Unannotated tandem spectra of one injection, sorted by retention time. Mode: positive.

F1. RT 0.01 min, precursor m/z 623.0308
286.911 (16), 290.931 (24), 353.948 (16), 386.940 (17), 393.970 (45), 415.969 (23), 416.953 (22), 419.049 (17), 455.991 (26), 475.985 (29), 477.988 (31), 540.010 (69), 558.015 (53), 623.030 (100)

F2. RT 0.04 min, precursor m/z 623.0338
289.949 (14), 354.922 (13), 393.970 (25), 413.973 (14), 415.977 (33), 456.012 (11), 477.986 (16), 540.005 (50), 541.002 (15), 542.016 (13), 558.014 (48), 559.014 (17), 619.293 (13), 623.031 (100)

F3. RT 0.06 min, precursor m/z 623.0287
164.954 (23), 182.965 (24), 352.946 (23), 391.992 (31), 393.964 (23), 413.982 (22), 457.973 (26), 476.002 (57), 477.990 (73), 540.006 (100), 541.006 (29), 556.491 (20), 558.007 (27), 623.029 (100)

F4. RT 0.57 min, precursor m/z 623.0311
222.221 (18), 321.038 (18), 331.954 (38), 393.975 (15), 415.973 (32), 436.036 (19), 455.997 (16), 476.012 (13), 477.991 (32), 538.010 (13), 540.007 (86), 541.012 (17), 558.009 (28), 623.027 (100)

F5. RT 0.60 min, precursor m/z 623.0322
165.061 (18), 287.952 (18), 393.973 (22), 413.979 (23), 455.987 (25), 456.986 (26), 457.983 (22), 475.989 (28), 476.989 (19), 477.989 (47), 540.005 (56), 541.010 (20), 542.010 (21), 623.029 (100)

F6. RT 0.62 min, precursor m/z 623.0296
289.941 (20), 290.927 (16), 373.972 (13), 393.968 (25), 413.982 (16), 455.985 (16), 476.993 (13), 477.990 (30), 540.011 (100), 540.721 (12), 541.007 (25), 558.018 (24), 559.019 (12), 623.033 (64)

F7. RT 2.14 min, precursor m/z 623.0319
216.074 (21), 289.941 (23), 330.033 (21), 353.949 (26), 361.000 (21), 393.971 (36), 414.949 (26), 415.967 (31), 457.991 (29), 475.993 (24), 477.994 (26), 540.010 (100), 558.011 (40), 623.032 (97)

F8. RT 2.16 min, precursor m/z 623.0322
259.008 (20), 351.953 (36), 353.951 (25), 375.988 (19), 393.966 (28), 415.968 (20), 455.989 (37), 475.993 (50), 477.989 (25), 494.027 (18), 540.008 (100), 544.528 (18), 558.011 (32), 623.033 (60)

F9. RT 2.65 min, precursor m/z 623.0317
122.994 (19), 259.024 (17), 270.980 (19), 333.938 (18), 393.975 (43), 394.958 (20), 415.972 (28), 475.986 (28), 477.992 (36), 540.006 (100), 542.007 (19), 558.014 (46), 600.794 (19), 623.035 (70)

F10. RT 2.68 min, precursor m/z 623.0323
245.945 (18), 249.983 (16), 290.928 (17), 331.939 (17), 371.966 (26), 393.971 (14), 415.975 (45), 457.983 (15), 460.929 (15), 475.993 (24), 477.990 (36), 540.004 (100), 609.395 (16), 623.032 (51)

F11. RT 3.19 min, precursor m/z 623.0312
125.988 (16), 126.990 (18), 287.945 (16), 289.939 (23), 291.938 (16), 333.941 (16), 409.090 (18), 413.976 (24), 455.985 (19), 469.310 (17), 477.987 (26), 540.003 (100), 558.013 (21), 623.031 (76)

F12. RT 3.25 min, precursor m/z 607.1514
187.058 (11), 226.034 (9), 258.122 (9), 300.024 (8), 301.074 (100), 302.072 (33), 317.047 (10), 325.054 (11), 329.070 (10), 332.102 (10), 335.048 (12), 591.114 (9), 595.111 (10), 599.110 (9)

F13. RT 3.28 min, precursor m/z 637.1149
213.110 (13), 247.938 (15), 279.089 (15), 301.069 (58), 302.071 (14), 303.068 (27), 323.053 (100), 323.108 (16), 325.058 (13), 363.080 (13), 371.024 (12), 413.076 (15), 428.296 (14), 433.024 (13)

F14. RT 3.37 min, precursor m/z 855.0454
271.029 (34), 293.013 (38), 308.986 (16), 311.111 (12), 314.997 (100), 315.999 (13), 461.997 (11), 583.032 (14), 585.033 (11), 597.002 (18), 600.985 (17), 606.993 (13), 618.996 (15), 638.008 (11)

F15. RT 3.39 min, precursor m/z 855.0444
271.026 (10), 293.014 (51), 314.995 (100), 315.056 (11), 315.997 (23), 583.034 (10), 599.796 (10), 620.011 (10), 620.990 (13), 638.008 (16), 659.945 (10), 670.939 (10), 761.857 (9), 826.872 (10)

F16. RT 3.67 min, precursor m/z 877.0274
285.023 (3), 307.003 (100), 308.004 (15), 309.000 (38), 310.004 (9)

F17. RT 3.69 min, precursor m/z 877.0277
182.847 (6), 205.777 (5), 285.025 (5), 307.003 (100), 308.005 (18), 309.000 (31), 474.011 (6), 506.847 (6), 523.945 (5), 587.056 (10), 591.014 (7), 592.995 (6), 697.953 (5), 709.200 (5)

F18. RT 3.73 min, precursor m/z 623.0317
141.003 (19), 285.025 (18), 307.001 (19), 311.950 (21), 351.959 (18), 413.974 (20), 455.992 (22), 457.975 (26), 475.998 (21), 477.991 (38), 490.525 (19), 528.944 (18), 540.004 (67), 623.033 (100)

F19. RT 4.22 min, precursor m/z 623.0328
132.114 (24), 190.955 (24), 351.964 (32), 393.974 (37), 413.976 (32), 415.975 (27), 455.990 (41), 475.990 (34), 477.982 (49), 540.010 (89), 540.208 (23), 541.007 (33), 558.018 (34), 623.032 (100)

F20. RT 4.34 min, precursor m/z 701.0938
333.062 (43), 334.065 (11), 335.062 (4), 355.045 (100), 356.046 (19), 357.038 (8), 659.101 (4)

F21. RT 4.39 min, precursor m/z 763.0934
142.950 (12), 151.025 (13), 240.810 (12), 311.076 (11), 333.065 (100), 334.067 (16), 355.045 (24), 355.106 (12), 424.995 (12), 510.811 (14), 548.962 (11), 619.972 (12), 683.062 (12), 686.334 (12)

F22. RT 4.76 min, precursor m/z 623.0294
211.870 (23), 323.887 (25), 334.930 (23), 393.974 (32), 413.986 (38), 415.977 (29), 416.263 (25), 455.989 (27), 457.003 (24), 475.999 (29), 477.990 (28), 540.006 (100), 558.018 (28), 623.029 (83)

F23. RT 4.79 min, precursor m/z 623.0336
171.078 (23), 182.989 (26), 184.966 (30), 229.993 (27), 291.339 (27), 332.994 (24), 368.906 (24), 395.963 (34), 457.986 (37), 537.994 (26), 540.005 (100), 558.012 (24), 602.131 (24), 623.036 (97)

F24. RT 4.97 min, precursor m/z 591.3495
105.069 (4), 191.083 (5), 233.134 (19), 234.134 (4), 278.190 (100), 278.247 (4), 279.191 (26)

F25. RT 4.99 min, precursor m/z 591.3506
91.052 (3), 105.070 (5), 117.069 (5), 233.132 (16), 234.137 (3), 278.191 (100), 279.194 (18), 280.200 (4)

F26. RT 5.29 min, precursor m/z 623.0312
155.876 (16), 236.981 (16), 303.130 (17), 331.953 (20), 387.147 (16), 393.977 (22), 413.983 (17), 415.974 (38), 424.806 (16), 477.995 (16), 540.008 (25), 541.014 (20), 558.014 (17), 623.025 (100)

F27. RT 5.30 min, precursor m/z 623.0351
166.979 (34), 172.989 (33), 245.926 (29), 352.944 (32), 360.913 (36), 381.163 (30), 381.947 (37), 393.974 (40), 475.989 (64), 477.991 (76), 540.006 (100), 541.013 (35), 558.013 (64), 623.029 (81)

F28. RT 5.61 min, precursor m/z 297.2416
78.039 (8), 91.051 (11), 136.118 (8), 162.059 (14), 168.024 (9), 168.078 (9), 184.111 (30), 187.026 (16), 193.159 (11), 212.105 (55), 217.107 (9), 268.097 (100), 280.106 (8), 286.117 (11)

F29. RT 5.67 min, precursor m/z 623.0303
186.999 (27), 331.962 (24), 354.867 (24), 373.969 (30), 393.975 (47), 455.995 (38), 475.991 (27), 477.997 (80), 495.982 (23), 540.004 (100), 558.022 (31), 603.014 (25), 621.417 (62), 623.029 (94)

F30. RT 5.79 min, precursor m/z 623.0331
55.945 (19), 190.961 (18), 226.928 (16), 250.971 (15), 270.990 (15), 351.672 (18), 434.000 (21), 438.097 (16), 475.994 (30), 502.965 (16), 540.007 (100), 541.005 (19), 558.016 (16), 623.029 (49)

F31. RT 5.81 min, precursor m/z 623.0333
151.013 (24), 269.949 (25), 279.189 (25), 351.955 (30), 361.975 (25), 393.966 (44), 410.773 (23), 413.969 (23), 475.989 (26), 477.983 (24), 478.018 (30), 540.004 (100), 621.422 (39), 623.031 (79)

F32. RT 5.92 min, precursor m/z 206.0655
117.067 (48), 128.063 (30), 142.957 (24), 156.083 (32), 166.092 (41), 168.081 (45), 184.112 (100)

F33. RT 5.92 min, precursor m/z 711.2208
268.098 (5), 314.139 (8), 336.120 (66), 337.125 (25), 342.115 (5), 359.811 (5), 388.072 (7), 398.091 (100), 399.094 (20), 400.097 (14), 416.102 (78), 416.160 (6), 417.104 (22), 711.220 (5)

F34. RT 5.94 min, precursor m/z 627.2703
93.015 (5), 170.920 (4), 241.115 (5), 268.097 (100), 269.102 (31), 270.101 (5), 285.136 (5), 286.106 (9), 287.103 (5), 313.131 (55), 313.182 (7), 314.138 (43), 315.141 (9), 445.132 (5)

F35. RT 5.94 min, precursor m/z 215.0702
51.914 (22), 82.977 (21), 84.992 (19), 85.014 (22), 95.085 (21), 103.021 (23), 129.077 (21), 142.079 (20), 153.062 (22), 182.095 (20), 184.111 (80), 185.120 (26), 186.070 (20), 212.108 (100)

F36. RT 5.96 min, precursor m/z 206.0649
82.986 (22), 84.994 (12), 114.949 (14), 140.852 (15), 156.077 (16), 166.908 (17), 181.088 (12), 182.054 (24), 184.114 (100), 185.128 (18), 189.943 (17)

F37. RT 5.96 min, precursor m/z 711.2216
268.101 (6), 314.137 (7), 336.119 (48), 337.123 (19), 338.128 (11), 347.116 (5), 370.055 (6), 397.248 (6), 398.091 (76), 399.096 (26), 400.096 (7), 416.100 (100), 417.107 (17), 711.218 (15)

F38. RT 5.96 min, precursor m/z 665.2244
188.936 (8), 268.095 (6), 313.029 (7), 336.118 (30), 337.116 (8), 352.095 (100), 352.164 (7), 353.099 (24), 354.095 (14), 354.694 (6), 390.106 (6), 508.006 (6), 609.317 (8), 630.249 (5)

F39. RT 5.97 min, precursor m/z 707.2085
167.105 (5), 240.088 (7), 307.932 (6), 336.121 (100), 336.241 (9), 337.124 (22), 338.124 (7), 393.221 (6), 394.080 (5), 398.091 (35), 416.105 (53), 417.107 (5), 426.081 (7), 613.101 (5)

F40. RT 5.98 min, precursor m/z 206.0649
82.985 (100), 103.052 (83), 124.094 (71), 153.168 (87), 156.087 (97), 172.086 (53), 180.081 (61), 184.110 (61), 184.134 (44), 187.050 (69), 196.079 (46)

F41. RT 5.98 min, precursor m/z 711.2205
86.095 (7), 118.004 (8), 253.133 (7), 336.120 (40), 337.125 (10), 338.124 (8), 398.091 (100), 398.168 (8), 398.321 (8), 399.095 (22), 399.222 (7), 416.102 (84), 417.102 (23), 711.217 (7)

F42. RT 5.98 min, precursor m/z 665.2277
120.080 (12), 129.102 (10), 154.057 (11), 336.121 (42), 337.121 (12), 346.147 (13), 352.095 (100), 352.160 (11), 353.103 (12), 355.072 (13), 374.167 (10), 447.038 (12), 576.814 (12), 627.269 (11)

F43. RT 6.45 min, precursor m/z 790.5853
117.090 (31), 118.118 (12), 163.169 (13), 175.133 (12), 184.076 (100), 233.169 (9), 258.816 (12), 267.275 (15), 466.017 (13), 507.272 (11), 520.293 (9), 541.401 (10), 579.949 (9), 616.956 (11)

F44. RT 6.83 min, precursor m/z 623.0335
99.993 (23), 127.989 (22), 137.100 (19), 371.966 (21), 393.971 (37), 413.975 (28), 416.968 (21), 475.988 (39), 477.992 (21), 478.984 (23), 496.000 (23), 540.005 (89), 621.413 (30), 623.027 (100)

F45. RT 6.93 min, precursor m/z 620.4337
125.993 (39), 167.103 (42), 264.271 (48), 268.978 (40), 315.269 (49), 331.952 (53), 351.966 (47), 372.819 (40), 415.960 (69), 456.064 (41), 477.985 (100), 540.011 (73), 541.001 (63), 556.078 (40)

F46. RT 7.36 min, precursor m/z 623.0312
106.049 (24), 117.088 (30), 131.013 (27), 144.062 (23), 177.998 (26), 181.979 (28), 244.995 (26), 270.042 (26), 311.946 (30), 394.073 (26), 475.991 (25), 540.011 (92), 541.004 (29), 623.034 (100)

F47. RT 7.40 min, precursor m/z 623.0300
212.953 (38), 291.936 (35), 349.219 (31), 392.977 (29), 413.975 (30), 415.965 (33), 455.139 (30), 455.381 (32), 475.991 (43), 477.989 (35), 540.008 (81), 540.054 (38), 558.019 (47), 623.030 (100)

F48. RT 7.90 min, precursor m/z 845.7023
145.083 (13), 182.044 (11), 183.910 (15), 184.039 (13), 184.075 (100), 233.176 (13), 339.299 (12), 386.733 (11), 620.610 (11), 771.009 (14), 784.594 (13), 787.997 (12), 790.576 (12), 838.718 (13)

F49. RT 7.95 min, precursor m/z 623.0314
147.997 (34), 184.077 (62), 243.948 (38), 289.956 (42), 359.028 (36), 413.993 (35), 415.229 (35), 416.952 (34), 455.980 (59), 456.995 (35), 540.008 (100), 541.004 (58), 558.018 (34), 619.434 (55)

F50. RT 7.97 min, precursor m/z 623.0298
145.997 (31), 271.085 (24), 286.319 (24), 287.946 (28), 288.932 (29), 352.001 (24), 457.988 (26), 519.986 (25), 540.008 (42), 558.012 (59), 618.420 (28), 619.463 (30), 620.448 (37), 623.031 (100)

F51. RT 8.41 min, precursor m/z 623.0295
176.059 (38), 176.136 (38), 177.066 (36), 186.969 (41), 351.963 (48), 415.977 (37), 457.994 (51), 477.992 (56), 508.451 (44), 520.013 (44), 540.007 (100), 558.013 (61), 620.374 (46), 623.036 (64)

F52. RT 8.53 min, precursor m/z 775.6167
86.097 (10), 87.042 (11), 121.099 (10), 174.946 (10), 184.074 (100), 185.072 (10), 186.073 (9), 278.993 (8), 335.662 (9), 357.098 (10), 376.312 (8), 387.289 (8), 634.581 (12), 686.454 (8)

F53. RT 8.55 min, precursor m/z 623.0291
182.970 (45), 187.943 (50), 197.035 (40), 264.264 (57), 264.301 (43), 289.939 (40), 292.001 (52), 331.939 (40), 333.201 (46), 415.967 (45), 455.990 (40), 475.993 (46), 540.005 (100), 558.023 (43)

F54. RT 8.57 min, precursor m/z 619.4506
152.109 (48), 175.135 (47), 191.181 (43), 207.111 (47), 288.931 (40), 311.936 (43), 316.952 (48), 366.143 (50), 477.982 (94), 478.980 (46), 539.997 (100), 540.107 (42), 558.014 (88), 604.674 (46)

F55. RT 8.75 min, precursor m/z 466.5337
80.947 (17), 117.054 (9), 135.004 (10), 184.072 (10), 185.076 (12), 187.023 (13), 206.043 (10), 226.040 (9), 226.907 (8), 233.849 (7), 273.108 (15), 444.410 (9), 450.516 (10), 466.531 (100)

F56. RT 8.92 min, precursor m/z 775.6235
125.135 (9), 137.131 (7), 147.994 (8), 164.934 (7), 184.074 (100), 242.284 (7), 286.295 (11), 339.294 (8), 392.312 (8), 632.573 (12), 633.579 (10), 634.592 (10), 773.592 (8), 773.643 (7)

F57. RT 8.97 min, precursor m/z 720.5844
99.122 (12), 163.009 (9), 184.073 (100), 185.077 (9), 211.037 (9), 282.845 (10), 283.276 (9), 307.068 (9), 317.051 (10), 343.224 (9), 369.147 (10), 577.519 (15), 579.498 (10), 644.583 (10)

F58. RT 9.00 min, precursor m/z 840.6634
126.060 (13), 184.074 (100), 186.082 (14), 204.094 (11), 221.227 (11), 225.046 (12), 289.990 (15), 317.922 (12), 579.542 (15), 600.512 (10), 617.347 (10), 779.605 (13), 781.598 (13), 838.674 (13)

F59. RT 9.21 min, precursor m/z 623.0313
97.030 (48), 140.014 (39), 165.049 (40), 242.925 (40), 264.268 (46), 288.928 (40), 337.102 (41), 477.989 (40), 540.022 (57), 549.909 (40), 558.047 (86), 619.320 (47), 620.369 (68), 623.038 (100)

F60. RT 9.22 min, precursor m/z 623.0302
99.043 (31), 168.969 (41), 242.281 (32), 292.936 (35), 311.949 (40), 477.980 (46), 492.703 (35), 540.009 (100), 541.012 (48), 553.658 (33), 602.565 (31), 621.415 (54), 621.512 (33), 623.027 (71)

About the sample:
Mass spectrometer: maXis
Preparation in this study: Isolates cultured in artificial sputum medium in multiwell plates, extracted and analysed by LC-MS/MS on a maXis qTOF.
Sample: run type: pooled QC
Title: CF Strains ASM Media
